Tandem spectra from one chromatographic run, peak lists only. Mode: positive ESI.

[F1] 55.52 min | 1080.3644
418.9725 310
497.4230 309
766.1937 377
797.9883 521
876.2806 454
962.0540 443
1037.0918 320
1061.8573 355
1062.8181 821
1063.9132 999

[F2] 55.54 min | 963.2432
621.2635 181
697.1390 182
745.4120 169
782.6499 542
827.0454 196
876.6178 999
904.7834 337
906.6635 165
936.5930 241
946.6003 250

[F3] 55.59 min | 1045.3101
418.2162 616
675.0295 632
760.7462 999
805.8882 763
872.2886 733
985.4126 515
986.4392 728
1027.1576 883
1028.0099 994
1031.8202 593

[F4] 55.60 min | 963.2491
223.0267 143
296.0967 151
534.2749 154
579.3943 222
643.5945 144
783.7981 164
901.6047 197
928.9019 168
934.9315 147
945.7360 999

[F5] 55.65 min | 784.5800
183.9900 295
599.6378 27
600.5385 142
601.5385 91
723.5773 84
724.5751 999
725.4989 615

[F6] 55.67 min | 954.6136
370.2808 560
444.2157 588
771.6022 713
867.6195 459
894.6995 999
895.6337 830
908.7257 486
918.8274 487
919.7418 495
936.8000 945

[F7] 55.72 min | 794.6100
184.0047 244
651.5623 40
652.5911 124
653.5571 999
654.3174 30

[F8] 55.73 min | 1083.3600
455.3578 291
491.2682 350
515.6859 349
760.7419 348
814.2855 394
826.7570 489
900.7008 363
958.9778 325
1065.6647 999
1066.2778 382

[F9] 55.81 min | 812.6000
184.0213 999
185.0290 223
185.9931 61
528.3179 20
627.5648 373
671.6483 46

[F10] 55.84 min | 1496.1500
734.6056 595
735.5876 968
736.6064 490
749.6377 155
750.6904 92
760.6272 504
761.5902 999
762.6265 586
775.6370 158
1437.2274 107

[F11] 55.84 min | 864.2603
104.1070 120
124.9996 35
146.9820 39
184.0730 999
185.0770 136
186.0776 36
355.0701 51
599.4948 41
701.4212 26
723.4905 39

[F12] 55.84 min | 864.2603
281.1012 214
355.0698 999
371.1411 303
429.1118 323
445.1414 316
503.1401 362
782.7064 581
814.7230 286
815.3621 793
829.2268 374

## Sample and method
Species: Mus musculus
Mass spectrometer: LTQ Orbitrap Velos
Method: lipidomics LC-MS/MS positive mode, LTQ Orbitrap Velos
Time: 2 days
Material: lung
Study: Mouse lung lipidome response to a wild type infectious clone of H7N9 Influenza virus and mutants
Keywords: omics, lipidomics, H7N9
